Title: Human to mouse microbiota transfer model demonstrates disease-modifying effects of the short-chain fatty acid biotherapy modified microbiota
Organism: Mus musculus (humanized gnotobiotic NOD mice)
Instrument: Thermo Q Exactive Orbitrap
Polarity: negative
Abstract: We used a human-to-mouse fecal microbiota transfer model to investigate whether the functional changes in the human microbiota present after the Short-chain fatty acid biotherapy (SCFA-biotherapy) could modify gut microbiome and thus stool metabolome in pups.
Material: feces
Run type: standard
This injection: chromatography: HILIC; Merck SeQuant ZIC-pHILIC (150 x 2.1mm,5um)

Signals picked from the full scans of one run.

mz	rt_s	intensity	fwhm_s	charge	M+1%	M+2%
440.8597	283	1.7e5	34	-	-	-
222.9147	283	1.0e5	44	-	-	-
394.8520	283	6.5e4	33	-	-	-
372.2217	283	4.6e4	40	-	-	-
286.8905	283	4.5e4	36	-	-	-
282.9106	283	3.7e4	29	-	-	-
91.0551	284	1.8e5	5	-	-	-
121.0126	284	9.3e4	16	-	-	-
262.9071	284	5.6e4	39	-	-	-
272.9215	285	1.4e5	51	-	-	-
312.0112	285	7.2e4	52	-	-	-
178.0873	285	3.5e4	8	-	-	-
165.0919	286	1.8e5	24	-	-	-
153.0920	286	1.7e5	31	-	-	-
253.0872	286	1.1e5	31	-	-	-
378.8856	286	6.4e4	33	-	-	-
417.9749	286	4.7e4	32	-	-	-
85.0293	286	3.9e4	8	-	-	-
180.0667	286	3.6e4	36	-	-	-
225.0075	287	1.3e5	42	-	-	-
132.0566	287	1.2e5	5	-	-	-
91.0300	287	9.1e4	7	-	-	-
473.3103	287	8.1e4	63	-	-	-
120.0567	287	7.3e4	10	-	-	-
133.0518	287	6.9e4	7	-	-	-
138.9414	287	6.7e4	58	-	-	-
131.0355	287	5.5e4	13	-	-	-
186.0779	287	5.2e4	18	-	-	-
156.0667	287	4.1e4	9	-	-	-
97.0406	287	3.9e4	13	-	-	-
421.1284	288	6.2e4	49	-	-	-
232.0976	288	3.8e4	26	-	-	-
130.9310	288	3.4e4	5	-	-	-
302.6348	288	3.4e4	10	-	-	-
105.0376	289	1.2e5	23	-	-	-
119.0349	289	4.9e4	46	-	-	-
342.0965	289	3.5e4	36	-	-	-
145.0869	290	2.2e5	30	-	-	-
127.0763	290	1.6e5	37	-	-	-
113.9889	290	6.5e4	7	-	-	-
